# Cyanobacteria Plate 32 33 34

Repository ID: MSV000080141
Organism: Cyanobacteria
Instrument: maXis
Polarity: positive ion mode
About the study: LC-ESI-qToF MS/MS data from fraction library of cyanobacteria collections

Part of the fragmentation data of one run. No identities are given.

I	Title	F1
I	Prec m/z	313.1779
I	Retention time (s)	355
1. 109.0643	162
2. 110.0699	51
3. 149.0591	208
4. 160.0255	34
5. 161.0557	46
6. 165.1250	38
7. 165.9769	289
8. 166.9785	69
9. 193.9562	53
10. 194.0093	530
11. 195.0110	156
12. 196.0068	94
13. 197.0617	35
14. 205.1184	43
15. 231.1325	50
16. 277.2197	35
17. 313.1770	999
END

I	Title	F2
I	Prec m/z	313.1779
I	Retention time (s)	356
1. 105.0345	60
2. 109.0670	77
3. 110.0726	39
4. 121.0999	34
5. 149.0586	171
6. 157.0959	40
7. 165.9781	62
8. 166.1318	52
9. 194.0081	402
10. 195.0134	45
11. 205.1188	75
12. 235.1268	64
13. 255.1334	60
14. 313.1776	999
END

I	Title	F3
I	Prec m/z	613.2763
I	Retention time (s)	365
1. 301.1408	269
2. 302.1449	52
3. 335.1260	999
4. 336.1291	207
5. 337.1306	36
END

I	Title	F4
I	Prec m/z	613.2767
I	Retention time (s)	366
1. 301.1407	236
2. 302.1438	47
3. 335.1259	999
4. 336.1298	182
5. 337.1063	40
END

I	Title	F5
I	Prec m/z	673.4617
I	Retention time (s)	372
1. 149.0946	52
2. 159.0385	39
3. 191.0677	537
4. 192.0700	62
5. 193.0769	35
6. 194.1284	36
7. 231.0981	56
8. 235.1315	32
9. 245.1181	42
10. 271.1334	39
11. 301.1414	39
12. 335.1248	152
13. 337.1039	57
14. 337.2359	269
15. 338.2376	162
16. 341.2068	159
17. 342.2127	42
18. 357.2048	33
19. 359.2186	999
20. 360.2225	243
21. 361.2347	35
END

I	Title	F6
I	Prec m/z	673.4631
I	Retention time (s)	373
1. 149.0911	87
2. 150.0695	34
3. 187.0847	35
4. 191.0669	625
5. 192.0734	76
6. 194.1252	75
7. 215.1398	35
8. 219.1013	51
9. 231.0969	107
10. 235.1302	128
11. 245.1133	57
12. 257.1126	40
13. 258.1120	37
14. 271.1266	36
15. 335.1241	220
16. 336.1270	54
17. 337.1058	57
18. 337.2351	282
19. 338.2386	90
20. 339.2450	50
21. 341.2099	153
22. 359.1692	33
23. 359.2195	999
24. 360.2230	335
25. 361.1952	55
26. 361.2296	61
27. 362.1936	35
28. 362.2348	51
END

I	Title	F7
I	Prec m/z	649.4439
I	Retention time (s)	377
1. 165.0487	34
2. 166.0982	31
3. 177.1248	103
4. 229.1174	31
5. 235.1319	260
6. 236.1333	35
7. 319.2257	59
8. 335.1272	541
9. 336.1271	99
10. 337.1061	92
11. 337.2357	999
12. 338.1103	56
13. 338.2375	208
14. 351.2467	35
15. 649.4495	67
END

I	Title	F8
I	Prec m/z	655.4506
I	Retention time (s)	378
1. 149.0960	67
2. 177.1240	178
3. 178.1273	131
4. 195.1341	52
5. 235.1307	84
6. 236.1316	118
7. 243.1296	42
8. 319.2246	473
9. 320.2262	103
10. 335.1275	49
11. 336.1288	77
12. 337.1019	76
13. 337.2351	999
14. 338.1098	118
15. 338.2394	794
16. 338.2877	49
17. 339.1918	67
18. 339.2440	149
19. 340.2414	62
20. 341.2071	380
21. 342.2078	50
22. 343.1491	79
23. 345.2012	87
24. 357.2036	77
25. 359.2195	55
END

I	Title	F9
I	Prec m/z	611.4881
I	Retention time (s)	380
1. 93.0686	42
2. 123.1157	51
3. 128.1166	45
4. 135.1187	65
5. 137.0957	60
6. 139.1146	38
7. 149.0226	205
8. 151.1115	51
9. 155.1053	54
10. 173.1172	49
11. 174.1350	43
12. 209.1578	37
13. 261.2202	46
14. 279.1583	71
15. 279.2320	310
16. 280.2317	58
17. 297.2418	98
18. 298.2493	63
19. 301.1407	999
20. 319.1484	39
21. 319.2286	46
22. 335.1278	175
23. 336.1275	46
24. 337.1069	62
25. 337.2350	290
26. 447.3489	40
27. 483.3706	49
28. 611.4892	248
END

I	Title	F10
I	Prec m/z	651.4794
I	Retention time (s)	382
1. 177.1246	181
2. 235.1288	39
3. 319.2245	38
4. 335.1251	103
5. 337.2350	999
6. 338.2376	230
7. 339.2393	33
END

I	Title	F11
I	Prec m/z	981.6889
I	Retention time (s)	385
1. 211.0632	421
2. 212.0710	58
3. 229.0741	690
4. 230.0746	69
5. 233.0707	66
6. 241.0743	152
7. 247.0850	667
8. 248.0888	100
9. 259.0841	72
10. 275.1190	66
11. 335.1872	459
12. 336.1917	129
13. 353.1984	999
14. 354.2032	219
15. 359.2162	148
16. 371.2090	576
17. 372.2126	130
18. 383.1730	344
19. 384.1730	62
20. 507.2990	536
21. 508.2979	161
22. 631.4262	134
23. 632.4282	63
24. 667.4446	636
25. 668.4471	314
26. 669.4484	73
27. 670.4465	59
28. 979.5335	85
END

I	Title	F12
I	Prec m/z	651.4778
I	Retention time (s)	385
1. 207.1000	913
2. 208.1025	69
3. 319.2233	32
4. 337.2367	999
5. 338.2385	246
6. 339.2394	31
END

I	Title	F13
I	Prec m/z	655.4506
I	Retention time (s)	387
1. 177.1251	34
2. 207.0990	748
3. 208.1019	327
4. 209.1026	67
5. 319.2245	179
6. 320.2262	34
7. 337.2351	999
8. 338.2389	861
9. 339.1930	30
10. 339.2411	144
11. 341.2061	220
12. 342.2096	35
13. 343.2271	37
14. 359.2173	42
END

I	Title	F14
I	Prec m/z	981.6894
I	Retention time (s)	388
1. 211.0634	283
2. 212.0649	73
3. 229.0737	544
4. 230.0822	76
5. 247.0859	624
6. 248.0894	87
7. 249.0799	91
8. 249.1383	71
9. 258.1556	110
10. 259.0823	95
11. 335.1875	346
12. 336.1927	119
13. 339.1877	78
14. 351.1814	71
15. 353.1982	999
16. 354.2020	280
17. 357.1985	87
18. 371.2095	606
19. 372.2167	291
20. 383.1751	319
21. 395.1807	135
22. 507.2997	264
23. 508.3021	197
24. 529.2759	85
25. 667.4450	464
26. 668.4426	261
27. 669.4445	132
28. 979.5339	140
END

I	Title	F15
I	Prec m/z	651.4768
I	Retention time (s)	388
1. 207.0993	559
2. 208.1019	74
3. 337.2352	999
4. 338.2383	174
5. 341.2065	32
END

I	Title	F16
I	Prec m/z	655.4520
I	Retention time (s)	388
1. 177.1243	106
2. 195.1319	65
3. 207.0996	661
4. 208.1033	147
5. 209.1026	82
6. 229.0797	64
7. 235.1305	52
8. 253.0737	41
9. 287.0414	52
10. 319.2231	583
11. 320.2254	218
12. 321.2195	59
13. 337.2344	999
14. 338.2367	801
15. 339.1895	44
16. 339.2382	258
17. 340.1930	58
18. 340.2402	45
19. 341.2057	548
20. 342.2085	139
21. 343.2250	120
22. 357.1937	80
23. 359.2181	88
24. 361.2336	64
25. 362.2419	68
26. 365.1384	64
END

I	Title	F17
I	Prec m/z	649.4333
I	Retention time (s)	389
1. 177.1249	59
2. 207.0988	498
3. 208.1017	43
4. 235.1282	35
5. 319.2229	40
6. 335.1314	30
7. 337.2357	999
8. 338.2383	150
END

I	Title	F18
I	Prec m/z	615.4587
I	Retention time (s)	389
1. 301.1417	134
2. 302.1419	52
3. 319.2242	999
4. 320.2270	193
5. 337.2331	80
END

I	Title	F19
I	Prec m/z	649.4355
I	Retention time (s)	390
1. 177.1244	118
2. 207.0990	403
3. 235.1303	34
4. 319.2224	46
5. 335.1293	33
6. 337.1059	46
7. 337.2350	999
8. 338.2358	152
END

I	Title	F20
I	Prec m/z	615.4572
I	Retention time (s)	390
1. 207.1009	34
2. 301.1414	376
3. 302.1418	109
4. 319.1519	35
5. 319.2242	999
6. 320.2278	259
7. 321.2312	32
8. 337.1049	67
9. 337.2352	96
10. 338.1024	34
11. 338.2406	33
12. 339.1901	34
13. 615.4555	31
END

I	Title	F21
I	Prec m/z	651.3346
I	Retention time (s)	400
1. 177.1258	98
2. 207.0987	683
3. 301.1513	55
4. 319.2270	148
5. 320.2278	61
6. 337.1088	115
7. 337.2340	999
8. 338.2383	245
9. 339.2446	47
10. 351.1890	90
11. 371.2119	54
12. 651.3322	638
END

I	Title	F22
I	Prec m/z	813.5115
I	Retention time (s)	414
1. 107.0905	45
2. 160.0843	67
3. 175.1086	79
4. 177.0902	94
5. 193.0824	62
6. 217.1186	116
7. 229.1173	178
8. 230.1263	95
9. 243.1374	111
10. 245.1185	66
11. 245.1501	83
12. 257.1520	90
13. 261.1485	62
14. 277.1323	52
15. 299.1570	53
16. 317.1769	78
17. 325.2148	72
18. 327.1966	53
19. 341.2075	54
20. 345.1991	94
21. 395.2593	89
22. 397.2395	75
23. 413.2656	105
24. 425.2670	83
25. 525.3138	46
26. 809.4802	50
27. 811.4990	136
28. 813.5119	999
END

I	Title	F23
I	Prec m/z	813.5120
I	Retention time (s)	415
1. 161.0570	66
2. 175.0745	72
3. 177.0871	72
4. 191.1036	91
5. 193.0844	71
6. 204.1143	59
7. 229.1185	159
8. 243.1357	104
9. 245.1105	66
10. 245.1515	101
11. 257.1522	71
12. 262.1453	66
13. 285.1805	116
14. 309.1835	57
15. 313.2127	83
16. 325.2102	66
17. 327.1991	109
18. 329.1737	129
19. 345.2058	86
20. 387.2448	90
21. 407.2492	57
22. 413.2655	66
23. 425.2680	64
24. 479.3088	61
25. 481.3278	67
26. 613.3653	78
27. 811.4819	117
28. 813.5109	999
END

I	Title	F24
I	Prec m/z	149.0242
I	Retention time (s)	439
1. 121.0283	138
2. 149.0236	999
END

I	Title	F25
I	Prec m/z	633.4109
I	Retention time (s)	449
1. 217.0490	63
2. 327.2282	155
3. 328.2339	45
4. 329.1719	999
5. 330.1747	188
6. 347.1921	39
7. 631.4620	43
END

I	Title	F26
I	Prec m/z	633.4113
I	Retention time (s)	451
1. 217.0475	60
2. 327.2302	364
3. 328.2319	100
4. 329.1723	999
5. 329.2364	37
6. 330.1750	232
7. 331.2227	32
8. 345.2372	39
9. 631.4665	60
END

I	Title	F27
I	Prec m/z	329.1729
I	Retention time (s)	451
1. 149.0583	43
2. 162.1017	26
3. 217.0469	92
4. 327.2309	660
5. 329.1720	999
END

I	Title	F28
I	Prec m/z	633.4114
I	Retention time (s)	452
1. 217.0482	56
2. 327.2298	121
3. 328.2339	50
4. 329.1730	999
5. 330.1743	231
6. 331.2241	96
END

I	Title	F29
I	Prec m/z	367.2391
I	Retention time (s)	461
1. 115.0540	57
2. 116.0539	61
3. 145.0994	57
4. 156.1402	66
5. 325.2136	91
6. 326.2155	75
7. 327.2323	117
8. 341.1741	41
9. 343.2225	46
10. 365.1310	58
11. 365.1951	89
12. 365.2663	199
13. 367.2387	999
END

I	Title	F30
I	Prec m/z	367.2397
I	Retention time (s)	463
1. 165.1238	46
2. 301.1479	44
3. 319.1613	45
4. 325.2109	136
5. 326.2182	74
6. 327.2274	132
7. 343.2243	88
8. 365.1338	92
9. 365.1919	64
10. 365.2658	352
11. 367.2390	999
END

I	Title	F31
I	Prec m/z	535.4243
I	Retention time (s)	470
1. 103.0520	53
2. 105.0700	846
3. 106.0745	94
4. 120.0818	195
5. 122.0950	92
6. 134.0955	350
7. 135.1018	108
8. 138.0898	208
9. 160.1132	43
10. 174.1299	47
11. 264.2659	71
12. 356.3282	164
13. 368.3307	79
14. 384.3252	999
15. 385.3306	287
16. 386.3352	91
17. 402.3372	143
18. 517.4181	80
19. 533.4094	91
20. 535.4238	529
END

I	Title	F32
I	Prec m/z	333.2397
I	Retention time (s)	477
1. 331.2221	112
2. 333.2390	999
END

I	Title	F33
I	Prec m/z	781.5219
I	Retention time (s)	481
1. 123.0402	53
2. 149.0553	54
3. 159.0740	60
4. 175.0711	58
5. 177.0916	83
6. 229.1212	96
7. 245.1518	89
8. 257.1561	63
9. 259.1667	71
10. 298.1832	76
11. 313.2140	120
12. 327.2000	63
13. 329.1671	55
14. 343.1999	74
15. 350.2220	53
16. 397.2352	63
17. 398.2811	46
18. 413.2716	69
19. 415.2951	57
20. 463.3161	131
21. 471.2746	54
22. 481.3301	168
23. 482.3278	58
24. 631.4216	54
25. 749.4819	56
26. 779.4480	48
27. 779.5164	88
28. 781.5211	999
END

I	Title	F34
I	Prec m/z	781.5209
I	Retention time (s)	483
1. 159.0850	84
2. 177.0936	108
3. 178.1306	78
4. 189.0902	59
5. 191.1060	62
6. 217.1250	81
7. 229.1230	132
8. 245.1490	147
9. 273.1813	75
10. 289.1779	50
11. 297.1864	94
12. 312.2124	56
13. 313.1708	66
14. 313.2142	79
15. 329.2098	56
16. 367.2197	50
17. 381.2751	76
18. 395.2450	50
19. 397.2699	108
20. 463.3187	102
21. 464.3256	83
22. 478.3206	81
23. 480.5435	78
24. 481.3252	267
25. 581.4016	50
26. 715.4837	60
27. 779.4995	166
28. 781.5206	999
END

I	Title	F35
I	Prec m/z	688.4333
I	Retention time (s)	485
1. 272.0695	52
2. 327.2294	109
3. 328.2319	35
4. 384.1937	999
5. 384.2539	38
6. 385.1967	243
7. 386.2005	47
8. 402.2029	43
END

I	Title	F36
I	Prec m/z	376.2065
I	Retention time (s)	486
1. 103.0529	71
2. 105.0346	128
3. 105.0695	473
4. 145.1067	77
5. 176.0643	48
6. 182.0921	37
7. 203.0729	66
8. 204.0800	287
9. 232.0754	712
10. 250.0857	999
11. 251.0889	43
12. 360.1761	68
13. 374.2130	54
14. 376.2056	339
END

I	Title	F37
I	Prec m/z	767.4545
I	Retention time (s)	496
1. 177.0917	68
2. 203.1450	42
3. 229.1186	56
4. 248.1398	70
5. 295.2098	52
6. 373.2044	47
7. 379.2247	77
8. 695.3968	87
9. 764.5134	79
10. 765.5202	248
11. 767.4554	999
END

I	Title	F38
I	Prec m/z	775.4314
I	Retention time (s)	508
1. 105.0690	69
2. 111.0818	42
3. 121.0972	78
4. 141.0658	42
5. 145.0984	46
6. 149.1320	52
7. 151.1148	82
8. 159.1183	67
9. 161.1348	50
10. 189.1663	66
11. 215.1785	42
12. 282.2236	108
13. 399.2103	999
14. 400.2115	189
15. 401.2159	171
END

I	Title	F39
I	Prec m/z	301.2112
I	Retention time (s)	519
1. 167.1416	85
2. 240.2408	157
3. 257.2455	284
4. 258.2512	901
5. 259.2517	129
6. 260.2572	51
7. 275.2642	76
8. 276.2611	139
9. 299.0820	56
10. 301.2113	999
END

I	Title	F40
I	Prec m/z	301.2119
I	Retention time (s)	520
1. 103.0759	74
2. 109.1042	30
3. 117.0888	47
4. 153.1296	32
5. 188.1720	76
6. 239.2394	88
7. 240.2405	108
8. 241.2413	61
9. 257.2473	145
10. 258.2509	652
11. 259.2523	126
12. 275.2561	39
13. 276.2613	162
14. 277.2639	57
15. 285.2159	34
16. 299.3087	49
17. 301.2116	999
END

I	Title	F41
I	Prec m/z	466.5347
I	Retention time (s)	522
1. 217.1203	88
2. 233.1551	286
3. 466.5341	999
END

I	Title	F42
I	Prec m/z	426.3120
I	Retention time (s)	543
1. 243.1001	365
2. 258.1219	149
3. 299.1650	357
4. 300.1657	98
5. 314.1906	238
6. 315.1917	92
7. 355.2285	140
8. 356.2373	69
9. 370.2502	999
10. 371.2516	186
11. 385.2351	88
12. 386.2312	104
13. 424.3396	81
END

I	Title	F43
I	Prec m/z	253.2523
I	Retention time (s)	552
1. 139.9898	180
2. 172.0973	999
3. 173.1004	117
4. 194.0794	189
END

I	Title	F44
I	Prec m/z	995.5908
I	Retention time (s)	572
1. 129.0532	24
2. 259.1675	26
3. 629.3626	22
4. 993.6758	26
5. 995.5895	999
END

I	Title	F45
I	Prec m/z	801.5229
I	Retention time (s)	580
1. 301.1423	52
2. 302.1443	47
3. 411.2486	110
4. 412.2529	31
5. 413.2657	999
6. 414.2696	284
7. 415.2691	42
8. 429.2060	33
END

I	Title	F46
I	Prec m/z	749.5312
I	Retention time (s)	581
1. 161.0557	87
2. 173.1360	88
3. 177.0861	91
4. 245.1499	107
5. 261.1717	83
6. 285.1800	84
7. 297.1842	88
8. 311.1961	91
9. 313.2164	67
10. 314.2113	89
11. 324.1637	61
12. 329.2128	90
13. 353.2384	118
14. 361.2321	67
15. 381.2820	74
16. 397.3087	61
17. 413.2723	55
18. 414.2697	63
19. 463.3114	98
20. 481.3334	70
21. 533.3788	61
22. 549.3846	116
23. 551.3893	73
24. 657.4789	89
25. 715.5269	64
26. 747.4833	133
27. 747.5218	104
28. 749.5292	999
END

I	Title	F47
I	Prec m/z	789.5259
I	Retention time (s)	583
1. 301.1367	92
2. 399.2499	916
3. 399.3098	47
4. 400.2543	193
5. 401.2531	123
6. 411.2570	47
7. 413.2658	999
8. 414.2682	351
9. 415.2714	46
10. 415.7998	55
END

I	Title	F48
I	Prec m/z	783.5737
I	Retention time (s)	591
1. 393.0468	38
2. 393.2971	999
3. 394.3009	214
4. 395.3029	119
5. 413.2678	530
6. 414.2709	147
7. 781.4786	137
END

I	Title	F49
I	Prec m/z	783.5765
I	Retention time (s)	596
1. 301.1413	98
2. 393.3006	999
3. 394.3020	473
4. 395.3049	58
5. 413.2680	844
6. 414.2704	261
7. 415.2722	38
END

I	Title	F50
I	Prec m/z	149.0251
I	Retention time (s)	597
1. 93.0365	7
2. 121.0286	177
3. 122.0545	18
4. 135.1042	12
5. 149.0238	999
END

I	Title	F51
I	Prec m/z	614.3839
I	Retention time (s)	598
1. 105.0349	142
2. 149.0228	247
3. 237.0236	89
4. 247.0269	100
5. 249.0419	168
6. 263.0583	203
7. 265.0499	108
8. 267.0535	131
9. 291.0888	137
10. 301.0012	194
11. 316.1240	132
12. 319.0116	207
13. 321.0074	109
14. 326.9783	156
15. 328.9762	100
16. 337.0242	141
17. 339.0208	82
18. 344.9903	298
19. 346.9864	158
20. 372.1857	187
21. 373.1840	86
22. 428.2525	140
23. 457.1170	221
24. 458.1186	129
25. 459.1133	96
26. 569.2416	212
27. 571.2422	99
28. 614.3854	999
END
